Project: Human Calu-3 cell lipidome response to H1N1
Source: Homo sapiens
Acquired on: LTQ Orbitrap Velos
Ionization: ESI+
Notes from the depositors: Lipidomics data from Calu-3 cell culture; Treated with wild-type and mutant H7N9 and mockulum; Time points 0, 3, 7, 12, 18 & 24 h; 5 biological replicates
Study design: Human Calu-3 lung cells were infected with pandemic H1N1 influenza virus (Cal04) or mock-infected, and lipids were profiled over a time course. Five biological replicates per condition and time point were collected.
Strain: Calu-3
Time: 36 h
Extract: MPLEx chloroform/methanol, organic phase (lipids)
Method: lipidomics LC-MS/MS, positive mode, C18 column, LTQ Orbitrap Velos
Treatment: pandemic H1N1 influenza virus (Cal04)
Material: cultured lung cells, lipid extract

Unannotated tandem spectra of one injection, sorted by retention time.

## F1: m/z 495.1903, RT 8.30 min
369.1551[16] / 410.1206[3] / 439.0923[100] / 440.0751[2] / 477.2057[2]

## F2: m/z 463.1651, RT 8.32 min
275.0078[19] / 351.0393[17] / 407.1013[100] / 463.1635[36]

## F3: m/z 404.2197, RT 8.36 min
185.0692[7] / 223.0844[9] / 232.2541[6] / 239.1736[7] / 243.3036[20] / 283.3019[14] / 284.3404[10] / 307.3284[6] / 319.0266[39] / 320.0791[14] / 322.1141[9] / 326.2974[6] / 328.6640[8] / 332.2932[9] / 343.7336[10] / 344.3488[11] / 345.0024[17] / 348.1692[9] / 351.3323[8] / 359.9411[23] / 362.2396[13] / 363.0704[9] / 367.2824[7] / 368.2958[14] / 369.1790[6] / 386.1765[100] / 387.1195[74] / 395.7989[14]

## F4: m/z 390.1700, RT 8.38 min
161.0789[2] / 187.1540[3] / 229.9413[2] / 233.0854[3] / 269.0942[3] / 298.1768[2] / 304.9139[2] / 325.1927[11] / 327.1148[3] / 328.7021[2] / 330.2753[2] / 331.9458[4] / 333.1495[12] / 334.1295[23] / 335.0028[18] / 341.0061[2] / 345.9225[5] / 357.9395[2] / 372.1128[100] / 373.0256[43]

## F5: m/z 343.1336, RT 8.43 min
105.0188[39] / 221.0423[24] / 223.0282[100] / 325.1558[4]

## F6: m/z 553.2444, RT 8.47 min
296.1800[4] / 335.1977[4] / 365.2582[6] / 371.1414[7] / 383.1573[4] / 409.0786[4] / 410.0896[4] / 419.0922[5] / 446.1039[4] / 450.2565[4] / 467.9761[8] / 469.1907[100] / 481.7853[7] / 490.9752[14] / 492.9760[27] / 493.9854[5] / 495.1535[94] / 497.0601[5] / 508.9279[25] / 510.8750[4] / 512.1036[4] / 517.1926[10] / 522.7908[4] / 524.0177[4] / 530.9269[5] / 534.3247[8] / 535.1454[38] / 536.1686[24]

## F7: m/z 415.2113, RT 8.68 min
91.0403[4] / 116.9593[4] / 119.0300[100] / 127.0609[6] / 132.9930[6] / 227.1740[3] / 247.0723[2] / 259.1584[2] / 277.1215[9] / 279.1660[3] / 295.0929[33] / 327.1343[5] / 354.0888[9] / 355.1631[9] / 357.3744[5] / 359.2557[4] / 371.0619[6] / 372.2984[3] / 397.2259[17] / 398.1862[4]

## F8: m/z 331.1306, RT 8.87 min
101.0980[3] / 174.9871[66] / 177.0804[2] / 181.0410[6] / 203.0674[5] / 208.9404[5] / 210.1179[7] / 211.1201[5] / 227.0398[8] / 231.1090[42] / 233.0685[5] / 246.0376[3] / 253.0271[34] / 255.0150[16] / 270.2543[3] / 271.1986[13] / 275.0130[100] / 285.1800[7] / 286.9778[7] / 288.1931[3] / 289.2212[3] / 303.2934[5] / 310.6668[4] / 313.1615[33] / 314.2191[3] / 331.1259[70]

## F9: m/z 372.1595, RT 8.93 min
129.0598[6] / 130.0902[2] / 146.9849[5] / 205.0210[9] / 234.0599[2] / 241.1874[4] / 242.1308[6] / 252.0911[11] / 259.1512[13] / 260.2011[20] / 269.2395[4] / 283.2470[8] / 314.1223[2] / 316.1374[3] / 325.1106[100] / 330.0756[2] / 354.1548[10] / 355.2398[8] / 356.0493[23] / 363.6622[2]

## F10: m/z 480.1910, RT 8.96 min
257.2423[3] / 310.1208[3] / 317.1893[2] / 339.3676[4] / 358.9940[3] / 364.6877[5] / 373.2875[3] / 375.1971[3] / 388.1306[7] / 390.4342[3] / 395.0207[13] / 395.9349[7] / 407.1324[3] / 419.9324[10] / 421.0201[6] / 422.1888[3] / 423.1771[7] / 424.1201[5] / 435.8440[11] / 437.0065[5] / 445.2581[7] / 448.3622[5] / 449.1559[3] / 450.1296[3] / 458.2675[5] / 462.0371[38] / 463.2005[100] / 472.6963[7]

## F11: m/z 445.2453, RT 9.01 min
138.1434[5] / 164.9902[3] / 181.0091[4] / 191.1175[3] / 217.0410[3] / 308.2216[10] / 309.1277[6] / 325.2410[3] / 341.1022[7] / 343.1923[12] / 345.2134[3] / 355.2909[5] / 359.8741[8] / 369.2866[3] / 371.1814[6] / 385.1453[22] / 386.0848[6] / 386.9940[8] / 389.1009[4] / 401.0278[9] / 403.0375[9] / 409.4620[5] / 413.1950[8] / 427.1522[47] / 428.3622[15] / 429.1689[100] / 430.2100[4] / 436.8198[5]

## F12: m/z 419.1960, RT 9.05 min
127.0539[59] / 149.0717[16] / 167.1230[4] / 179.1192[2] / 249.1237[2] / 261.1239[3] / 265.1646[3] / 271.1844[3] / 275.0596[100] / 289.1959[3] / 293.2227[38] / 302.2801[2] / 314.9087[2] / 334.0651[2] / 337.2193[3] / 345.1516[4] / 357.2923[2] / 359.1645[7] / 361.1221[7] / 375.1434[3] / 377.0242[4] / 378.1792[2] / 383.0568[3] / 384.2072[5] / 401.1568[28] / 402.1817[10] / 402.9843[2] / 410.8799[52]

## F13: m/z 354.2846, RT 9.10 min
103.0212[100] / 175.0152[93] / 336.4082[8] / 337.2161[50]

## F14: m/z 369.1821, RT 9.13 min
175.0154[7] / 227.0465[4] / 257.0570[19] / 313.1197[100] / 327.0775[31] / 369.1798[5]

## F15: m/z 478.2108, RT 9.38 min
128.9529[2] / 147.1159[2] / 148.1194[3] / 164.9208[3] / 260.9922[14] / 261.9956[5] / 289.0215[5] / 290.0307[2] / 337.0226[33] / 338.0266[39] / 393.0854[36] / 394.0887[100] / 421.1171[5] / 422.1207[12] / 450.1524[13]

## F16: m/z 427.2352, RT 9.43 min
111.0515[3] / 129.0026[18] / 141.1426[4] / 269.1760[100] / 287.2714[28] / 305.1452[3] / 341.9627[2] / 367.1069[3] / 409.1595[7] / 410.3766[2]

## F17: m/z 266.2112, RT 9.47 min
84.1142[3] / 85.0572[23] / 100.1268[50] / 106.0794[3] / 121.1037[14] / 138.0224[14] / 139.1291[9] / 161.1296[4] / 167.0830[52] / 169.1744[2] / 184.0777[4] / 207.9599[3] / 218.9528[2] / 222.0529[3] / 223.9959[6] / 230.1926[9] / 231.2608[7] / 248.1838[100] / 249.2326[6]

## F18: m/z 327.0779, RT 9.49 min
104.9802[51] / 133.0743[3] / 174.9643[9] / 193.1525[2] / 205.0856[14] / 207.1194[17] / 213.0059[2] / 221.0976[7] / 223.0176[62] / 228.1904[2] / 235.2339[3] / 239.2807[2] / 243.2932[2] / 249.1209[6] / 251.0025[100] / 253.1548[9] / 267.0986[16] / 281.2155[4] / 283.1168[5] / 295.2313[4] / 299.2112[3] / 309.1995[40] / 310.2176[3] / 318.7350[3]

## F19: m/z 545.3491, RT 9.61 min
290.1151[9] / 351.1157[16] / 365.1198[12] / 381.1388[17] / 411.1255[23] / 414.4161[13] / 438.1044[11] / 459.9762[14] / 460.8779[29] / 464.4797[13] / 469.4734[9] / 470.1226[10] / 471.1322[14] / 485.1666[34] / 486.1189[28] / 487.2969[66] / 501.0602[47] / 501.8430[31] / 505.8943[9] / 509.2401[13] / 510.2827[11] / 518.4519[9] / 523.2211[9] / 527.2937[100] / 528.2882[62] / 533.5056[11] / 534.1169[11] / 535.9549[9]

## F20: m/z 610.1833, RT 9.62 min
149.0447[18] / 221.0841[30] / 225.0431[2] / 239.0947[12] / 266.9995[6] / 281.0508[16] / 285.0093[28] / 299.0611[15] / 344.9776[3] / 355.0696[100] / 359.0285[2] / 400.9844[10] / 415.0362[7] / 418.9938[7]

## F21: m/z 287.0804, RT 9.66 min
137.1319[2] / 175.0409[3] / 177.0057[100] / 199.1350[2] / 224.8589[4] / 227.1920[4] / 243.1992[2] / 244.1180[4] / 259.1752[4] / 269.1692[26] / 270.2703[6]

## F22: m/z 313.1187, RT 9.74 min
83.0826[34] / 109.1490[3] / 128.9873[3] / 148.9842[9] / 174.9516[22] / 183.0981[12] / 193.0887[2] / 201.1094[5] / 205.0121[39] / 207.1505[8] / 227.0054[8] / 228.0359[3] / 231.0938[6] / 235.1651[2] / 239.0689[13] / 243.0433[6] / 253.1656[12] / 257.0238[100] / 267.2331[5] / 269.0863[6] / 271.2143[12] / 281.2000[2] / 283.1536[2] / 285.2731[3] / 295.2597[15] / 296.1987[2]

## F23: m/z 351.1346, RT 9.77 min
95.0394[9] / 132.9273[4] / 166.9796[9] / 174.1193[7] / 191.2471[6] / 231.0906[6] / 239.0364[7] / 251.1153[6] / 265.9848[11] / 279.2356[10] / 287.3465[5] / 291.1267[31] / 292.3652[10] / 292.9855[15] / 305.1402[58] / 307.1689[13] / 308.2002[7] / 309.2605[11] / 309.9118[11] / 315.2148[12] / 333.1519[100] / 334.0462[36]

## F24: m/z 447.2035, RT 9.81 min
149.0231[5] / 165.0306[2] / 187.2238[1] / 198.0164[1] / 203.2006[1] / 241.0635[1] / 265.0348[1] / 297.1241[2] / 305.9731[1] / 351.9095[1] / 353.1872[26] / 391.1420[16] / 447.2055[100]

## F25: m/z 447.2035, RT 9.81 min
85.1154[5] / 99.1280[4] / 141.1145[23] / 148.9851[2] / 289.0322[50] / 297.0522[2] / 307.1317[17] / 344.8759[2] / 353.1591[52] / 354.2383[3] / 367.2218[3] / 386.9787[3] / 389.0739[3] / 391.0568[100] / 391.8775[4] / 403.0630[4] / 404.1610[3] / 419.5092[2] / 429.3263[13] / 430.1753[5] / 431.1006[11]

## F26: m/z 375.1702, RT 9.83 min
263.0462[32] / 319.1089[100] / 375.1713[77]

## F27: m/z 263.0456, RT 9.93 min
105.0468[13] / 109.0183[4] / 121.1380[5] / 123.0576[4] / 127.1514[8] / 137.0702[8] / 151.0447[6] / 157.1053[5] / 161.0196[5] / 163.0925[7] / 175.1291[6] / 179.0842[5] / 181.0740[4] / 183.0631[3] / 193.1595[6] / 202.0087[3] / 203.0428[8] / 205.1660[4] / 207.1187[6] / 217.1740[18] / 219.2555[2] / 220.1873[4] / 227.0506[13] / 231.0257[5] / 235.2474[12] / 243.2440[3] / 245.2299[100] / 246.0423[6]

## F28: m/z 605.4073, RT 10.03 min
265.2856[4] / 509.4135[8] / 520.0122[2] / 531.5483[2] / 544.9683[3] / 546.3333[15] / 547.3970[100] / 562.1219[3] / 587.4358[11] / 588.4374[3]

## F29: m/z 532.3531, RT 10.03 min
319.1090[5] / 375.1714[100] / 431.2339[68] / 487.2963[20]

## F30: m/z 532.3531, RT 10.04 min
431.2508[22] / 487.3041[100] / 515.3724[6]

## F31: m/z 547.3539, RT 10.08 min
165.0042[4] / 341.1317[4] / 371.2338[12] / 388.2704[3] / 395.1330[3] / 449.2943[3] / 462.0730[3] / 487.2492[100] / 488.2636[6] / 489.2069[2] / 491.2411[2] / 503.2562[6] / 515.1789[48] / 529.2521[17] / 530.3398[16] / 538.4769[4]

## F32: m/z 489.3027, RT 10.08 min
263.0440[2] / 264.0499[3] / 319.1092[7] / 320.1120[26] / 321.1146[26] / 375.1701[13] / 376.1745[62] / 377.1772[100] / 432.2366[2] / 433.2401[10]

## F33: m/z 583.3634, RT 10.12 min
199.1025[5] / 237.1305[7] / 296.9582[5] / 340.9536[8] / 345.4163[6] / 383.3135[6] / 437.3103[6] / 450.3686[5] / 467.3871[6] / 497.9604[10] / 499.1691[7] / 509.5496[7] / 522.9073[12] / 524.1968[24] / 525.3156[100] / 527.1171[7] / 538.5215[7] / 539.6133[18] / 541.2415[6] / 545.3620[7] / 549.2043[9] / 550.2919[5] / 551.5108[6] / 554.2663[9] / 565.1310[58] / 566.2089[40] / 571.7747[19] / 574.9719[28]

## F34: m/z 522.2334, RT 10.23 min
201.0508[4] / 333.0249[4] / 337.3393[7] / 339.1811[2] / 381.1202[3] / 392.3324[3] / 420.4484[3] / 436.8130[3] / 449.1228[100] / 454.6765[4] / 459.9789[2] / 461.8846[4] / 463.7918[4] / 466.2287[9] / 471.4090[5] / 478.1724[2] / 480.7435[5] / 487.2715[5] / 494.1150[2] / 503.3928[9] / 504.5772[24] / 505.2780[82] / 506.3360[4] / 508.4828[3] / 513.8244[12]

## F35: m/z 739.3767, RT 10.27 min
195.0423[4] / 253.0581[20] / 339.9801[5] / 509.4102[5] / 531.3209[8] / 545.4434[100] / 554.5443[5] / 635.1956[4] / 637.4785[5] / 640.9166[6] / 641.6562[5] / 647.2302[4] / 654.0741[14] / 657.4313[5] / 664.3678[4] / 677.5862[10] / 679.3612[11] / 680.5867[5] / 681.3311[16] / 683.3625[3] / 695.1082[6] / 703.2806[6] / 704.4983[6] / 708.0558[4] / 721.3379[29] / 722.2062[12] / 723.0062[4] / 728.1846[4]

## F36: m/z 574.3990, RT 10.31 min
383.2704[20] / 384.3216[50] / 385.2901[74] / 387.3141[14] / 414.4102[7] / 431.0531[9] / 442.2078[9] / 451.3516[9] / 456.0694[8] / 487.3177[100] / 488.5489[18] / 490.1931[13] / 500.9467[10] / 513.3514[11] / 514.2579[19] / 515.1502[20] / 519.5552[11] / 528.4178[11] / 530.1128[23] / 530.9593[19] / 538.2890[13] / 539.3958[22] / 547.1250[42] / 548.9868[8] / 556.4168[50] / 557.4104[38] / 558.5947[10] / 564.8073[8]

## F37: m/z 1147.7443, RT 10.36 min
531.2407[57] / 616.3405[100] / 617.3788[39] / 637.5291[32] / 722.3598[53] / 865.5356[47] / 867.4102[28] / 904.7766[77] / 999.3947[50] / 1054.8802[80] / 1060.8864[60] / 1067.6082[42] / 1087.2141[56] / 1089.4811[36] / 1093.2543[63] / 1104.1511[39] / 1111.7305[44] / 1113.8147[46] / 1114.5796[30] / 1125.0540[31] / 1125.8262[85] / 1127.2412[38] / 1127.8942[63] / 1129.2292[33] / 1131.8105[57] / 1138.3612[38] / 1139.0621[94] / 1143.4222[58]

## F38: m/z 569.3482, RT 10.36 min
114.8831[5] / 127.0827[5] / 157.8020[4] / 236.2768[5] / 346.3297[5] / 405.3149[12] / 425.8327[5] / 510.2799[14] / 511.2839[100] / 529.9066[5] / 531.2357[8] / 554.1454[6] / 555.1651[7]

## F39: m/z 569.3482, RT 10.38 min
301.1831[4] / 311.3687[3] / 347.9763[3] / 353.2363[3] / 369.2313[7] / 382.3713[5] / 384.4220[4] / 385.2708[3] / 404.7694[3] / 470.6909[3] / 483.5544[3] / 495.0690[4] / 506.2374[5] / 508.8913[18] / 509.6633[16] / 510.3772[13] / 511.4213[100] / 512.2081[3] / 513.2075[39] / 514.2750[3] / 517.9321[5] / 527.2450[8] / 534.2012[4] / 539.2693[6] / 551.2722[33] / 552.3771[10] / 554.2059[9] / 560.4274[55]

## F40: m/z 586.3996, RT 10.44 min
414.2938[4] / 431.2137[4] / 441.2279[2] / 454.3880[3] / 468.1097[3] / 487.2615[29] / 525.3029[21] / 526.2825[100] / 527.2548[25] / 528.3448[4] / 529.2110[3] / 530.3032[5] / 531.1790[7] / 542.9559[3] / 544.2636[5] / 545.3182[16] / 547.3205[7] / 548.4109[3] / 550.2422[3] / 551.4351[6] / 554.5471[3] / 567.7586[6] / 568.4431[10] / 569.3948[37] / 577.6729[5]

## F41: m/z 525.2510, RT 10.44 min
126.0471[1] / 147.1166[2] / 238.2697[1] / 239.0464[2] / 337.0232[21] / 375.1546[1] / 413.0546[15] / 469.1171[34] / 525.2505[100]

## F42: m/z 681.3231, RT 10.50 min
194.9485[100] / 246.2693[2] / 367.2724[2] / 519.2060[2] / 531.4111[3] / 541.1207[4] / 547.3713[4] / 549.4781[3] / 593.4294[5] / 607.5199[4] / 617.3406[3] / 621.2034[10] / 623.1414[4] / 623.7816[2] / 628.4689[2] / 635.1180[4] / 639.0217[3] / 643.3317[3] / 650.0816[3] / 653.3973[2] / 663.3329[27] / 664.3146[4] / 676.1227[2]

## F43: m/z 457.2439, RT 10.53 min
151.1752[19] / 209.2469[10] / 211.1670[25] / 267.2666[33] / 269.2025[10] / 285.1821[12] / 301.2480[13] / 307.2107[14] / 317.1911[22] / 327.2870[34] / 341.3469[10] / 343.2513[37] / 345.0402[16] / 383.2732[22] / 384.7817[20] / 394.0788[29] / 395.9703[10] / 396.8547[30] / 399.2870[70] / 414.3842[9] / 416.1354[12] / 422.2648[19] / 425.2610[21] / 439.4241[100] / 440.3805[29] / 442.1464[18] / 447.7361[9] / 449.3418[38]

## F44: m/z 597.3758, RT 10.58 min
148.9867[20] / 294.8052[10] / 299.1190[17] / 327.3502[33] / 361.1822[17] / 365.2111[23] / 373.1801[32] / 408.3449[32] / 409.2498[20] / 423.2630[29] / 428.8423[22] / 437.4980[10] / 455.2914[43] / 457.4163[28] / 462.2936[19] / 505.5491[29] / 511.1187[15] / 530.4249[10] / 537.7392[14] / 541.2656[47] / 551.1016[18] / 554.8553[30] / 561.2849[28] / 562.6837[30] / 579.2568[100] / 580.1406[39] / 580.8569[26] / 588.9125[15]

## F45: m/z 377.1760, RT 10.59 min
263.0466[5] / 264.0498[17] / 265.0523[25] / 319.1086[3] / 320.1123[36] / 321.1151[100] / 377.1776[100]

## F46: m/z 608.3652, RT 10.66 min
99.1117[8] / 120.0312[9] / 122.0811[100] / 133.0857[17] / 136.9556[8] / 177.1128[12] / 188.2088[8] / 273.2865[8] / 508.2649[10] / 548.2105[22] / 549.2127[14] / 550.2115[14] / 576.9994[10] / 591.2418[11]

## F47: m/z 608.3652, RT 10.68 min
238.9395[6] / 251.0852[11] / 337.2863[6] / 375.9055[12] / 422.4467[10] / 491.2489[8] / 493.1349[13] / 511.2520[7] / 535.3956[14] / 545.4596[30] / 548.5842[47] / 549.3826[100] / 550.3327[44] / 551.2371[20] / 552.2992[21] / 553.1440[8] / 562.3207[13] / 563.2018[30] / 564.4424[19] / 565.3708[56] / 572.3209[32] / 581.2896[10] / 584.5115[24] / 590.4400[20] / 591.3887[84] / 593.1944[25] / 594.3188[13] / 599.5294[28]

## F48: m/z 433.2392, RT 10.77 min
98.9841[100] / 147.1166[2] / 208.9525[11] / 210.9496[13] / 244.9970[3] / 320.1121[4] / 321.1149[5] / 377.1776[9]

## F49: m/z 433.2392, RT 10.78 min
320.9587[16] / 322.9382[11] / 375.2188[4] / 376.1830[29] / 377.1716[100]

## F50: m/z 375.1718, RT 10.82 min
263.0463[46] / 319.1089[100] / 375.1714[55]

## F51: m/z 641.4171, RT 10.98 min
348.4091[5] / 421.2036[5] / 453.3898[6] / 461.2990[8] / 479.2208[6] / 481.3130[10] / 498.9278[6] / 509.4352[8] / 510.3260[8] / 525.2748[7] / 527.1255[5] / 531.2656[24] / 534.8260[11] / 541.2455[14] / 543.0363[24] / 543.8649[8] / 552.3061[5] / 553.4575[5] / 567.4098[8] / 581.3287[18] / 583.3021[5] / 585.3871[29] / 597.2333[13] / 621.8534[5] / 623.3464[48] / 624.0910[16] / 632.4454[11] / 641.4106[100]
